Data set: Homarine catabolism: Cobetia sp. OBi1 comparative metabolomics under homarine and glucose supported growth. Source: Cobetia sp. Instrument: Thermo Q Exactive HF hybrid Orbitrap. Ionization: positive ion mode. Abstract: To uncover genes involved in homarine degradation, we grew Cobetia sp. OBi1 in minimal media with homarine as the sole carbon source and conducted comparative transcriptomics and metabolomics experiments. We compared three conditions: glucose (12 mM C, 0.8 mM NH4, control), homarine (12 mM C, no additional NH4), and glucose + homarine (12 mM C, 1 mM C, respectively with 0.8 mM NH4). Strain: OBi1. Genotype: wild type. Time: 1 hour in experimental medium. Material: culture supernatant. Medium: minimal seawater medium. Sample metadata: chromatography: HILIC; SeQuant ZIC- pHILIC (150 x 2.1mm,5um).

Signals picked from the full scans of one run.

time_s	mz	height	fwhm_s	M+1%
775	100.076	2.1e5	5	-
775	130.159	2.1e5	8	-
779	100.076	2.2e5	13	-
783	128.954	2.5e5	36	-
785	130.159	2.1e5	9	-
789	122.082	2.3e5	54	-
790	128.954	2.4e5	12	-
792	130.159	2.0e5	8	-
795	124.087	2.5e5	22	-
798	71.061	1.7e5	9	-
799	246.965	2.2e5	15	-
800	319.108	8.7e5	12	11
800	60.058	2.3e5	23	-
802	114.092	1.8e5	64	-
803	130.159	2.0e5	34	-
806	124.087	2.3e5	5	-
806	100.076	2.1e5	18	-
809	60.058	2.6e5	8	-
811	138.055	2.3e6	4	7
811	141.074	2.9e5	4	-
811	124.087	2.6e5	27	-
811	143.082	2.5e5	5	-
811	117.114	2.2e5	4	-
811	98.072	1.9e5	6	-
811	196.108	1.7e5	4	-
816	100.076	2.1e5	10	-
818	60.045	4.3e5	50	-
824	297.160	8.3e5	191	10
827	100.076	2.0e5	7	-
833	60.058	2.6e5	18	-
835	100.076	2.1e5	37	-
837	142.939	1.9e5	39	-
838	138.055	2.4e6	4	7
838	124.087	2.6e5	12	-
838	143.082	2.1e5	4	-
841	141.001	1.8e5	45	-
845	133.028	3.2e5	11	-
845	114.092	1.8e5	35	-
846	215.081	7.1e5	15	-
847	130.159	1.9e5	23	-
848	124.087	2.2e5	9	-
855	297.160	7.3e5	41	12
860	158.027	3.2e5	396	-
867	367.095	5.9e6	288	5
867	138.055	5.8e6	4	7
867	60.065	9.5e5	627	-
867	141.074	7.5e5	6	-
867	73.077	5.7e5	4	-
867	143.082	5.3e5	4	-
867	196.109	4.5e5	4	-
867	117.114	3.9e5	4	-
867	124.087	3.6e5	17	-
867	96.045	3.5e5	5	-
867	180.110	3.3e5	4	-
867	98.072	3.1e5	5	-
867	156.991	3.0e5	5	-
867	101.072	3.0e5	6	-
867	111.092	2.5e5	6	-
867	97.077	2.4e5	7	-
867	118.087	2.2e5	273	-
867	75.056	1.9e5	6	-
867	122.082	1.7e5	83	-
869	100.076	1.9e5	7	-
870	60.058	2.8e5	24	-
872	128.954	1.7e5	20	-
875	60.058	2.6e5	20	11
876	130.159	1.8e5	31	-
878	60.045	4.8e5	66	-
878	128.954	1.7e5	15	-
879	124.087	2.2e5	10	-
879	100.076	2.1e5	56	7
885	114.092	2.1e5	54	-
887	141.001	1.9e5	65	-
891	124.087	2.2e5	11	-
897	60.058	2.5e5	10	-
897	124.087	2.1e5	7	-
908	130.159	1.7e5	9	-
910	124.087	2.1e5	10	-
913	60.058	2.5e5	19	-
913	130.159	1.7e5	111	-
913	119.040	1.7e5	76	-
921	124.087	2.1e5	7	-
921	128.954	1.9e5	34	-
922	61.041	4.2e5	230	-
924	60.045	4.8e5	19	-
926	138.055	1.7e6	4	6
926	73.077	2.4e5	61	-
926	60.058	2.4e5	13	-
927	124.087	2.2e5	13	-
928	128.954	2.1e5	6	-
931	128.954	2.2e5	8	-
939	100.076	1.7e5	20	-
940	124.087	2.0e5	10	-
943	83.061	3.4e6	242	5
946	114.092	2.0e5	54	-
950	100.113	7.2e5	58	7
957	138.055	3.0e6	4	7
957	73.077	2.5e5	90	-
957	143.082	2.3e5	7	-
957	118.087	1.9e5	71	7
958	124.087	2.5e5	18	-
960	60.045	4.7e5	10	-
961	60.058	2.3e5	17	-
963	84.064	1.6e5	50	-
965	196.108	1.7e5	5	-
966	138.055	3.6e6	4	8
977	60.058	2.5e5	9	-
980	100.076	2.0e5	33	8
980	72.082	2.0e5	12	-
983	124.087	1.9e5	14	-
985	100.076	2.0e5	15	-
995	114.092	1.9e5	25	-
1000	60.058	2.2e5	15	-
1009	124.087	1.9e5	14	-
1009	114.092	1.9e5	26	-
1016	124.087	1.8e5	14	-
1018	115.087	2.3e5	46	-
1020	100.076	1.7e5	10	-
1028	100.076	1.9e5	16	-
1029	60.058	2.6e5	20	-
1031	115.087	2.1e5	9	-
1031	124.087	1.7e5	9	-
1032	139.988	1.8e5	335	-
1033	60.058	2.3e5	21	-
1033	178.987	1.9e5	280	-
1034	193.002	2.2e5	293	-
1034	114.092	2.0e5	31	-
1038	207.018	2.5e5	280	-
1042	64.017	2.4e5	145	-
1047	138.055	3.8e6	4	0
1047	139.059	3.0e5	4	-
1051	138.055	2.8e6	4	7
1051	115.087	1.8e5	17	8
1052	124.087	1.9e5	12	10
1053	112.062	2.2e5	11	-
1054	60.058	2.2e5	7	-
1055	100.076	1.9e5	52	-
1075	60.045	5.8e5	114	-
1085	61.041	2.0e5	5	-
1102	72.082	2.4e5	35	-
1102	112.062	2.3e5	13	-
1102	100.076	2.1e5	22	-
1110	60.058	2.4e5	25	-
1111	124.087	1.7e5	8	-
1120	114.092	2.0e5	64	-
1121	124.087	1.7e5	37	-
1123	60.045	6.4e5	64	-
1123	60.058	2.5e5	10	-
1125	138.055	1.9e6	4	6
1135	100.076	1.7e5	16	-
1146	180.045	3.8e5	242	-
1154	60.045	6.6e5	14	-
1154	60.058	2.4e5	32	-
1164	114.092	2.0e5	8	-
1166	138.055	4.2e6	4	0
1166	139.059	3.2e5	4	-
1168	124.087	1.7e5	71	-
1170	141.001	2.4e5	203	-
1181	100.076	2.1e5	46	-
1183	94.066	3.0e5	23	-
1185	141.001	2.9e5	101	-
1204	100.076	2.0e5	27	-
1205	120.024	1.8e5	61	-
1211	95.050	1.7e5	23	-
1219	119.040	2.2e5	336	-
1228	138.055	4.7e5	12	10
1228	72.082	1.8e5	72	-
1229	100.076	2.4e5	5	-
1231	95.050	1.7e5	17	-
1236	100.076	2.5e5	9	-
1236	100.088	1.7e5	19	-
1241	94.066	4.7e5	60	-
1250	114.092	2.1e5	104	-
1258	62.983	1.7e5	143	-
1259	100.088	1.9e5	20	-
1261	138.055	2.5e5	11	7
1266	100.076	2.0e5	11	-
1268	95.050	1.7e5	4	-
1270	100.088	1.9e5	10	-
1271	112.062	1.8e5	10	-
1273	95.050	1.7e5	4	-
1274	100.076	2.3e5	9	-
1274	100.088	1.7e5	6	-
1278	100.076	2.2e5	13	-
1280	95.050	2.1e5	20	-
1280	120.024	1.7e5	43	-
1286	138.055	3.1e5	6	-
1288	62.983	1.8e5	13	-
1293	100.076	2.1e5	18	-
1303	95.050	1.9e5	13	8
1312	138.055	4.7e5	4	8
